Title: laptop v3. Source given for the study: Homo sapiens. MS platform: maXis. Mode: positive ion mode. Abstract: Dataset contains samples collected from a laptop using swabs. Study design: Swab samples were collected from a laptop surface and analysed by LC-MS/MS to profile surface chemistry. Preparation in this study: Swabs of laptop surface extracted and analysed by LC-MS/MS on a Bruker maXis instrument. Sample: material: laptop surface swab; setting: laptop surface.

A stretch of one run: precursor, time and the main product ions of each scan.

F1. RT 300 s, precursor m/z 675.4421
119.0835(62)
125.0977(89)
147.1161(78)
159.0820(64)
163.0760(90)
177.1284(67)
184.0784(74)
201.1283(81)
259.1710(63)
360.1937(62)
451.3199(96)
615.3235(66)
673.3741(100)
675.4338(97)

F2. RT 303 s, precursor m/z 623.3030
109.0648(14)
149.0943(13)
153.0922(11)
167.0683(14)
209.0773(12)
367.2058(13)
435.1961(20)
437.2163(16)
481.2414(12)
504.3030(16)
619.3887(16)
620.3812(15)
621.3871(29)
623.3004(100)

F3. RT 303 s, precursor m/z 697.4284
149.0930(6)
153.0872(6)
173.1294(6)
199.1085(5)
201.1283(5)
249.1434(8)
375.2184(7)
383.2036(6)
509.3210(19)
510.3225(8)
679.4227(6)
695.3528(11)
695.4041(15)
697.4262(100)

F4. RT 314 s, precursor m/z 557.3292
105.0709(68)
125.0590(62)
163.1081(71)
185.0925(69)
210.1159(60)
215.1810(61)
227.1266(97)
247.1661(71)
249.1442(82)
419.2395(69)
429.2595(73)
541.3029(79)
554.3385(73)
555.3327(100)

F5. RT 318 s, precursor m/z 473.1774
109.0986(10)
135.9227(10)
147.0765(14)
151.0740(15)
175.1146(10)
177.0886(10)
221.0790(11)
240.1411(14)
248.1280(11)
291.1984(15)
347.1789(15)
471.2411(13)
471.2569(17)
473.1745(100)

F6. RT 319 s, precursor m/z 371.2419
67.0647(23)
105.0343(100)
107.0519(19)
118.0855(20)
124.9530(18)
149.0601(86)
155.0561(17)
171.0939(17)
175.1751(17)
181.1392(18)
218.0559(18)
221.1265(17)
229.1410(17)
337.2378(19)

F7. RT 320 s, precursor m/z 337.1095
50.9509(20)
105.0347(100)
111.0452(18)
129.0721(17)
147.9871(18)
149.0632(29)
151.0681(19)
151.9762(20)
160.9895(31)
161.9989(19)
162.1482(18)
179.0066(18)
210.2195(19)
246.1304(17)

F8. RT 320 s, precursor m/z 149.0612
55.9555(4)
62.9603(4)
79.9044(5)
88.9741(4)
93.0432(3)
99.9159(3)
103.9108(5)
104.8616(5)
104.9635(4)
105.0334(100)
105.9969(3)
106.0369(14)
114.0175(3)
119.0513(5)

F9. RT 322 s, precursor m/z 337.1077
96.0773(10)
103.0551(10)
105.0340(17)
105.0634(9)
117.0678(11)
133.0746(17)
135.0432(11)
149.0624(10)
165.9971(10)
175.1542(11)
189.0717(10)
192.0281(9)
255.1691(11)
337.1036(100)

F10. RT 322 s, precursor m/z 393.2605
94.0781(15)
105.0723(16)
119.0470(17)
127.1163(18)
131.0862(15)
137.0581(16)
149.0198(26)
160.9250(15)
182.0987(16)
187.1597(17)
219.1174(15)
285.2141(14)
358.2420(14)
393.2631(100)

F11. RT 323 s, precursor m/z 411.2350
105.0740(14)
133.0632(16)
133.1005(15)
157.1035(15)
159.0411(13)
175.0385(13)
193.1238(13)
199.0691(13)
207.0343(13)
245.0492(13)
251.1635(22)
261.1505(17)
350.3457(14)
411.2344(100)

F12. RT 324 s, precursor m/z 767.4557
107.0871(11)
119.0840(11)
155.1053(11)
163.0714(10)
225.1048(11)
353.2301(18)
411.2330(19)
456.2400(10)
579.3457(22)
763.4312(17)
764.4393(20)
765.4349(19)
765.4551(20)
767.4582(100)

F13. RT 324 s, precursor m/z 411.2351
105.0707(17)
115.0583(13)
157.1284(14)
159.1207(13)
175.0858(13)
181.0618(14)
187.1108(13)
195.1465(15)
212.1849(13)
260.1488(17)
313.2106(14)
319.1831(13)
394.2852(13)
411.2335(100)

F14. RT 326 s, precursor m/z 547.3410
95.0827(15)
105.0716(15)
119.0843(15)
149.0987(15)
171.1160(15)
189.0963(12)
279.1566(14)
359.2112(13)
429.2531(17)
431.2705(12)
489.3052(16)
503.3135(22)
531.2913(15)
545.3477(100)

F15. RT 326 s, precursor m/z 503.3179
109.1040(8)
125.0979(10)
131.0856(12)
181.0603(8)
191.0750(14)
213.1654(12)
315.1535(14)
345.2016(12)
349.1912(8)
359.2257(11)
379.1978(9)
389.2219(9)
501.2999(16)
503.3128(100)

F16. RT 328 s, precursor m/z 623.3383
147.1141(27)
191.1069(33)
209.1155(39)
243.1292(27)
291.1540(30)
433.2496(30)
435.2353(42)
437.2206(31)
561.3332(28)
620.3774(37)
621.3301(52)
621.3530(57)
621.3981(66)
623.3373(100)

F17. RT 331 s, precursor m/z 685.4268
91.0533(8)
149.0949(10)
161.0959(13)
177.0858(9)
181.1207(8)
191.1082(9)
391.2416(12)
481.3048(9)
487.2977(8)
495.2742(9)
681.4016(9)
682.4418(11)
683.3727(35)
685.4276(100)

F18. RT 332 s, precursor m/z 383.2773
107.0911(12)
119.0883(11)
125.0932(10)
146.1087(12)
181.0618(11)
187.1489(11)
189.0882(11)
195.0354(11)
227.0548(19)
233.0710(10)
258.0873(10)
344.8438(11)
381.2247(11)
383.2764(100)

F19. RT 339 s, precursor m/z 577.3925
191.1046(5)
249.1458(9)
265.1445(7)
277.1706(5)
293.1341(5)
307.1866(9)
319.1856(6)
337.2317(7)
363.2148(7)
409.2330(5)
461.2572(5)
463.3057(5)
575.3442(10)
577.3904(100)

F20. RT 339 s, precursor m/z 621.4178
111.0830(18)
149.0957(19)
201.0866(18)
205.1217(19)
211.0992(15)
277.2129(16)
293.2075(19)
309.1205(16)
319.2266(16)
331.1832(37)
423.3103(17)
618.3854(19)
619.3809(74)
621.4127(100)

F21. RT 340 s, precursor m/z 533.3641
121.1049(5)
125.0955(5)
147.0768(5)
205.1246(6)
261.1083(4)
307.1867(6)
315.1583(4)
337.1909(5)
347.2194(4)
491.2834(4)
515.2914(5)
515.3727(5)
531.3637(27)
533.3646(100)

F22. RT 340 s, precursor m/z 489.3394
107.0833(9)
133.1069(5)
147.1193(6)
166.0886(5)
181.0994(5)
227.1360(5)
234.1076(4)
266.8634(5)
339.6566(5)
376.7315(4)
377.2334(4)
487.2583(10)
487.3016(7)
489.3387(100)

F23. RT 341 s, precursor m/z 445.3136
123.0774(6)
123.1237(7)
141.0856(7)
183.1174(7)
201.1536(7)
207.1087(7)
254.1316(8)
270.2436(7)
329.1897(7)
333.1424(8)
389.3017(7)
401.2345(7)
443.2779(9)
445.3116(100)

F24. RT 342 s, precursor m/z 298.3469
62.9367(12)
91.0572(13)
99.0611(12)
109.0591(14)
158.1905(16)
163.0410(12)
181.1528(11)
184.2088(11)
186.2216(18)
216.8568(12)
223.1749(14)
252.1131(11)
294.1086(11)
298.3447(100)

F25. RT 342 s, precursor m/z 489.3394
105.0689(18)
125.0977(17)
145.1002(17)
155.0836(16)
180.1105(16)
201.1311(21)
244.9372(19)
279.1314(16)
377.2410(18)
414.2290(17)
417.2602(19)
486.2954(18)
487.3023(40)
489.3384(100)

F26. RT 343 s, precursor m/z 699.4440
107.0827(3)
223.1322(3)
227.1259(3)
333.2177(3)
403.2123(3)
407.1804(3)
435.3195(3)
511.3448(5)
512.3424(3)
681.4295(5)
683.4464(3)
697.3513(3)
697.4171(5)
699.4416(100)

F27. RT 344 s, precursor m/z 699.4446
119.0884(3)
211.0991(3)
223.1442(3)
361.2295(3)
365.1344(4)
435.3367(3)
511.3399(7)
512.3502(6)
657.4274(3)
681.4268(5)
682.4451(3)
696.4155(4)
697.4314(9)
699.4440(100)

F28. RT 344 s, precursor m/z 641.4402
105.0704(61)
107.0855(60)
121.0653(77)
133.1008(59)
135.0811(83)
185.0927(64)
221.1308(71)
225.1275(61)
269.1470(61)
281.1911(60)
365.1297(100)
435.3304(86)
623.4231(87)
639.3849(77)

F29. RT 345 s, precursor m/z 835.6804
107.0830(32)
131.0872(32)
223.1647(36)
263.1341(33)
365.1320(100)
391.2020(37)
423.2259(39)
477.2668(37)
488.2205(32)
492.2291(38)
495.2570(39)
495.3122(41)
503.3054(35)
833.4719(46)

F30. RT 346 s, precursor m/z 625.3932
121.0977(21)
139.0785(29)
145.1002(22)
159.0826(26)
163.0706(22)
171.0669(25)
199.1085(22)
201.1324(23)
227.1246(22)
317.1864(26)
417.2482(23)
622.4017(37)
623.3964(51)
625.3887(100)
